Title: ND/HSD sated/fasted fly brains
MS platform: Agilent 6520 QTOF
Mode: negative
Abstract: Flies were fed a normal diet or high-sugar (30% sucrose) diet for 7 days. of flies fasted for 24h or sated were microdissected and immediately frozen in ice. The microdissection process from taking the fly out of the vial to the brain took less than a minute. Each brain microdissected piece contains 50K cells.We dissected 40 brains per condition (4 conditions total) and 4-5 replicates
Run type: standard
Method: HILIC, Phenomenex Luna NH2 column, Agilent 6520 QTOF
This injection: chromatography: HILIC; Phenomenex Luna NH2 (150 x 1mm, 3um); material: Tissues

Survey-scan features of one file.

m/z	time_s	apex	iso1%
156.987	600	8.4e2	-
352.857	600	7.6e2	-
254.961	600	7.2e2	-
294.898	600	6.6e2	-
325.019	601	8.6e2	-
256.234	601	6.7e2	-
238.985	601	6.6e2	-
997.012	602	7.6e2	-
242.177	612	1.0e3	-
122.971	612	8.1e2	-
177.041	615	7.2e2	-
241.069	615	7.2e2	-
254.956	616	8.3e2	-
231.085	617	6.8e2	-
261.053	618	6.2e2	-
210.924	619	9.2e2	-
238.931	620	7.9e2	-
352.859	620	7.6e2	-
228.161	621	9.9e2	-
231.089	621	7.5e2	-
146.987	624	6.4e2	-
192.901	625	6.9e2	-
332.858	627	6.7e2	-
217.071	628	1.2e3	-
196.987	628	1.0e3	-
120.993	628	9.8e2	-
156.987	628	7.2e2	-
253.019	629	7.5e2	-
233.925	630	1.2e3	-
160.008	630	6.8e2	-
231.085	631	7.7e2	-
208.069	632	1.0e3	-
188.938	632	8.9e2	-
177.042	632	8.0e2	-
138.019	632	6.4e2	-
138.941	632	6.4e2	-
212.957	633	6.6e2	-
235.181	634	6.8e2	-
196.985	635	7.3e2	-
227.200	635	6.6e2	-
325.015	637	1.0e3	-
120.037	637	6.7e2	-
352.857	638	6.8e2	-
121.029	639	1.5e3	-
254.958	640	1.1e3	-
270.882	640	9.0e2	-
138.946	640	7.3e2	-
366.886	641	6.3e2	-
199.170	641	6.2e2	-
983.994	642	9.0e2	-
192.905	642	7.4e2	-
186.972	643	9.0e2	-
160.952	643	6.7e2	-
138.943	643	6.5e2	-
245.045	644	6.4e2	-
294.895	645	6.2e2	-
288.909	647	1.5e3	-
146.987	647	6.4e2	-
253.019	649	6.8e2	-
249.031	650	7.9e2	-
208.072	650	7.7e2	-
174.059	650	6.5e2	-
196.990	650	6.2e2	-
214.144	651	8.1e2	-
227.198	652	6.6e2	-
233.042	655	7.7e2	-
241.072	655	6.2e2	-
285.045	657	8.2e2	-
188.941	659	9.2e2	-
283.263	660	1.4e3	-
352.859	660	8.1e2	-
120.037	660	7.1e2	-
1034.993	662	7.7e2	-
196.902	662	7.3e2	-
706.994	662	7.1e2	-
217.005	662	6.4e2	-
217.074	663	8.6e2	-
339.032	663	6.4e2	-
208.934	664	1.8e3	-
217.070	664	9.2e2	-
254.960	664	8.9e2	-
204.914	666	6.8e2	-
199.168	667	6.4e2	-
274.879	669	6.5e2	-
287.910	669	6.5e2	-
196.987	669	6.4e2	-
258.920	670	1.2e3	-
171.137	670	1.1e3	-
310.901	671	1.6e3	-
254.955	671	9.0e2	-
137.936	671	6.3e2	-
288.908	672	1.7e3	-
983.998	672	1.1e3	-
270.882	672	1.0e3	-
193.055	673	1.0e3	-
249.032	673	1.0e3	-
210.922	674	1.5e3	-
129.091	674	7.1e2	-
208.073	675	9.4e2	-
156.985	676	7.9e2	-
138.019	676	6.3e2	-
352.857	677	8.2e2	-
114.925	678	6.6e2	-
177.040	680	8.5e2	-
247.042	681	1.7e3	-
233.924	681	1.5e3	-
364.888	681	1.1e3	-
1034.991	681	7.0e2	-
285.043	681	6.6e2	-
370.867	681	6.2e2	-
339.034	681	6.1e2	-
293.891	682	6.8e2	-
245.044	682	6.5e2	-
234.920	683	1.5e3	-
210.921	683	1.1e3	-
294.896	683	7.7e2	-
157.123	684	1.7e3	-
258.920	684	9.0e2	-
192.903	684	7.3e2	-
132.935	685	1.1e3	-
325.019	685	9.8e2	-
171.138	686	1.2e3	-
253.020	686	7.0e2	-
217.002	686	6.8e2	-
155.947	688	1.7e3	-
283.263	688	1.2e3	-
270.883	688	8.3e2	-
198.961	690	8.1e2	-
208.070	691	8.9e2	-
258.921	692	1.0e3	-
216.922	692	6.9e2	-
204.914	693	1.1e3	-
233.044	694	9.9e2	-
214.931	694	7.0e2	-
270.927	694	6.7e2	-
196.901	695	7.5e2	-
198.908	696	6.5e2	-
310.895	697	9.8e2	-
158.947	699	7.4e2	-
254.906	700	1.1e3	-
121.028	700	7.4e2	-
278.924	700	7.1e2	-
246.898	701	1.7e3	-
212.957	701	7.1e2	-
286.968	702	6.5e2	-
400.864	703	8.7e2	-
257.045	703	7.7e2	-
234.920	703	7.6e2	-
262.940	703	7.0e2	-
336.952	703	6.2e2	-
248.894	704	7.3e2	-
152.937	705	1.3e3	-
354.856	706	8.7e2	-
234.925	706	8.0e2	-
358.884	706	6.9e2	-
968.007	707	1.0e3	-
180.940	707	9.4e2	-
257.048	708	8.5e2	-
99.005	709	6.2e2	-
193.055	710	6.7e2	-
350.869	711	1.2e3	-
196.934	711	6.5e2	-
807.993	712	6.8e2	-
368.881	712	6.7e2	-
140.938	713	7.6e2	-
255.958	713	6.8e2	-
193.052	714	7.8e2	-
214.936	714	6.9e2	-
288.895	714	6.4e2	-
540.825	715	9.1e2	-
322.888	715	7.1e2	-
278.929	716	1.4e3	-
440.867	717	1.2e3	-
336.900	717	1.2e3	-
257.044	718	1.0e3	-
220.945	718	8.4e2	-
326.910	718	7.0e2	-
546.822	718	6.8e2	-
300.903	718	6.5e2	-
416.841	719	1.1e3	-
158.950	719	1.1e3	-
392.859	719	9.6e2	-
208.070	719	7.5e2	-
380.925	719	6.4e2	-
198.912	719	6.2e2	-
164.968	720	1.7e3	-
428.847	720	8.0e2	-
382.852	720	7.2e2	-
387.025	721	1.6e3	-
304.932	721	1.1e3	-
217.001	721	8.2e2	-
120.036	721	6.4e2	-
434.949	722	1.0e3	-
258.924	722	9.6e2	-
340.992	722	7.9e2	-
288.899	722	7.6e2	-
318.920	722	7.6e2	-
360.987	722	7.1e2	-
298.921	722	7.0e2	-
358.944	723	1.5e3	25
